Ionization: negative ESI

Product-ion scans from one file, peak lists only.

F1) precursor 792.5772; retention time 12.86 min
strong (>30%): 255.2333
medium (5-30%): 78.9595

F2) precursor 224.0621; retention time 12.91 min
strong (>30%): 224.0622
medium (5-30%): 96.9611

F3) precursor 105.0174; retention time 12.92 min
strong (>30%): 85.9219 87.0073 96.1315 105.0174

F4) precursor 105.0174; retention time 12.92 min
strong (>30%): 85.9219 87.0073 96.1315 105.0174

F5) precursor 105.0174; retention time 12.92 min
strong (>30%): 85.9219 87.0073 96.1315 105.0174

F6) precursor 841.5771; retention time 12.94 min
strong (>30%): 279.2326 280.2359 305.2484
medium (5-30%): 141.0170 255.2329 685.5282 767.5396 768.5554

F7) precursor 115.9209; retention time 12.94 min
strong (>30%): 99.9269 115.9210

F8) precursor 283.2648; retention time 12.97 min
strong (>30%): 283.2647

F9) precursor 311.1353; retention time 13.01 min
strong (>30%): 251.1138
medium (5-30%): 183.0110

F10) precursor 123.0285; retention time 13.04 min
strong (>30%): 121.0329 123.0285
medium (5-30%): 78.9662 103.0227

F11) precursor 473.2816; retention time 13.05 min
strong (>30%): 473.2819

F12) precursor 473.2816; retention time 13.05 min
strong (>30%): 473.2819

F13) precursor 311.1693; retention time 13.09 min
strong (>30%): 311.1695
medium (5-30%): 251.1142

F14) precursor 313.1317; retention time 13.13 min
strong (>30%): 91.0230 126.9053 253.1101
medium (5-30%): 93.0023
weak (<5%): 297.0472

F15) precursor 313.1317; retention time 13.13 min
strong (>30%): 91.0230 126.9053 253.1101
medium (5-30%): 93.0023
weak (<5%): 297.0472

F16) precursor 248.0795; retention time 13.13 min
strong (>30%): 248.0797
medium (5-30%): 184.0016
weak (<5%): 78.9281 79.9577 125.0428 140.8704 141.9291 215.1016

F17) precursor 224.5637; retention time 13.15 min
strong (>30%): 96.9612
weak (<5%): 79.9579

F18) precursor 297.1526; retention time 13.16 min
strong (>30%): 297.1526
weak (<5%): 115.9546 135.8843 152.8558 173.0670 208.2150 260.7508 276.9903

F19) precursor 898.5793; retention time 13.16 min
strong (>30%): 141.0173
medium (5-30%): 279.2337

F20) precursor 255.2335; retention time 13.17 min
strong (>30%): 255.2335
weak (<5%): 255.1064 255.6312

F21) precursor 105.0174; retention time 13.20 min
strong (>30%): 79.8037 80.4249 88.0538 89.6941 95.2271 105.0172

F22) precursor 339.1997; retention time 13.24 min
strong (>30%): 339.1997
weak (<5%): 183.0120 296.0101

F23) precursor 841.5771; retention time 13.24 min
strong (>30%): 255.2327 279.2325 305.2484
medium (5-30%): 280.2359 281.2486 480.3086 767.5410 768.5554

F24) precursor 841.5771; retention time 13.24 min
strong (>30%): 255.2327 279.2325 305.2484
medium (5-30%): 280.2359 281.2486 480.3086 767.5410 768.5554

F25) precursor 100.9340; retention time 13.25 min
strong (>30%): 99.9266 100.9341
weak (<5%): 101.0249

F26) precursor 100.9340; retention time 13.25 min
strong (>30%): 99.9266 100.9341
weak (<5%): 101.0249

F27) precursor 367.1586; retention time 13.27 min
strong (>30%): 96.9611
weak (<5%): 367.1585

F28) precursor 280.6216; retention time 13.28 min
strong (>30%): 75.0131 84.9667 96.9611 239.2053

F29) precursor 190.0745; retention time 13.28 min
strong (>30%): 158.0485 159.0448
medium (5-30%): 129.0208 158.1546 163.9180 164.0353 170.9874 190.0745

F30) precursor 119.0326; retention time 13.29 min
strong (>30%): 81.0792 98.8990 101.0055 101.9246

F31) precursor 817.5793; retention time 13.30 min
strong (>30%): 255.2330 281.2487
medium (5-30%): 78.9595 168.0432 253.2182 279.2336 280.2357 282.2514
weak (<5%): 384.7944

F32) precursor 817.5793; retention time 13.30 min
strong (>30%): 255.2330 281.2487
medium (5-30%): 78.9595 168.0432 253.2182 279.2336 280.2357 282.2514
weak (<5%): 384.7944

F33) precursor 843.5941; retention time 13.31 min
strong (>30%): 78.9594 279.2326 283.2640
medium (5-30%): 168.0431
weak (<5%): 256.2361 731.9269

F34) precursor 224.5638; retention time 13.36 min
strong (>30%): 96.9612

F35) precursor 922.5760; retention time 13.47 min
strong (>30%): 141.0168

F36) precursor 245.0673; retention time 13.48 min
strong (>30%): 245.0674
medium (5-30%): 96.9611
weak (<5%): 79.9580 89.1244 98.0170 115.8915 151.8095 158.1381 180.9900 198.0184

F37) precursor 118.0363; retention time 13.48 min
strong (>30%): 100.9264
medium (5-30%): 89.6031 101.5516

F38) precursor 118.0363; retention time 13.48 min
strong (>30%): 100.9264
medium (5-30%): 89.6031 101.5516

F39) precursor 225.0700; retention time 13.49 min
strong (>30%): 225.0701
medium (5-30%): 96.9612
weak (<5%): 207.0519

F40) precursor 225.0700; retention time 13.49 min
strong (>30%): 225.0701
medium (5-30%): 96.9612
weak (<5%): 207.0519

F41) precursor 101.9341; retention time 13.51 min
strong (>30%): 101.9342
weak (<5%): 75.2100 79.9038 82.8173 87.1923 88.7585 90.6879

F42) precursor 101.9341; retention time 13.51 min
strong (>30%): 101.9342
weak (<5%): 75.2100 79.9038 82.8173 87.1923 88.7585 90.6879

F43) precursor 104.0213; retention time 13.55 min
strong (>30%): 83.2186 83.2288 86.7406 97.2121 97.5935

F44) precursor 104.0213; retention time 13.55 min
strong (>30%): 83.2186 83.2288 86.7406 97.2121 97.5935

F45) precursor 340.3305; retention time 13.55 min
strong (>30%): 340.3309
medium (5-30%): 296.0115
weak (<5%): 86.1079 119.9174 137.0431 147.8231 165.9689 191.2222 252.0212 259.2919

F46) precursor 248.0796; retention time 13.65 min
strong (>30%): 248.0797
medium (5-30%): 184.0016
weak (<5%): 77.0080 82.0882 89.0508 90.9438 119.8736 153.0692 236.0242 238.0858

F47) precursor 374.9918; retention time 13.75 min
strong (>30%): 217.0028
weak (<5%): 174.9924 218.0061

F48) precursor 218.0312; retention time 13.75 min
strong (>30%): 218.0311
medium (5-30%): 174.9923 175.9957
weak (<5%): 75.8862 87.0071 97.0483 104.9665 134.1748 200.0206

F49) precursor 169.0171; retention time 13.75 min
strong (>30%): 87.0092
medium (5-30%): 154.9988 162.0733 167.0800

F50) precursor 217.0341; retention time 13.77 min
strong (>30%): 174.9924
medium (5-30%): 189.0080 217.0344

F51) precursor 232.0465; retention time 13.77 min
strong (>30%): 232.0467
medium (5-30%): 172.0278 187.9887
weak (<5%): 90.9890 92.9695 116.1004 130.0173 141.1710 209.2066 212.1750

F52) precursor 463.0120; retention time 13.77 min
strong (>30%): 217.0029
medium (5-30%): 299.0062

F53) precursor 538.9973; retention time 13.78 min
strong (>30%): 217.0027 374.9918

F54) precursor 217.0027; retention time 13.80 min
strong (>30%): 174.9923 217.0028
weak (<5%): 189.0079

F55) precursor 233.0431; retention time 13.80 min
strong (>30%): 131.0138
medium (5-30%): 96.9612 214.9148

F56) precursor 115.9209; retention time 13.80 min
strong (>30%): 99.9269 115.9210

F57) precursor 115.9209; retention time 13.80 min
strong (>30%): 99.9269 115.9210

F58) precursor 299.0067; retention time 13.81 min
strong (>30%): 217.0034
medium (5-30%): 174.9928

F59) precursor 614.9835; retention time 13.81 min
strong (>30%): 217.0027 374.9916
medium (5-30%): 141.0167
weak (<5%): 197.2540

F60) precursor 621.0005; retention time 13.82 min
strong (>30%): 217.0024 374.9915
medium (5-30%): 599.7508

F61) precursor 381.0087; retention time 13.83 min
strong (>30%): 217.0028

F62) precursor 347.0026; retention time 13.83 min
strong (>30%): 257.0074 328.9923 347.0028
weak (<5%): 90.1061 244.3098

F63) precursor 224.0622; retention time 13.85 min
strong (>30%): 96.9612
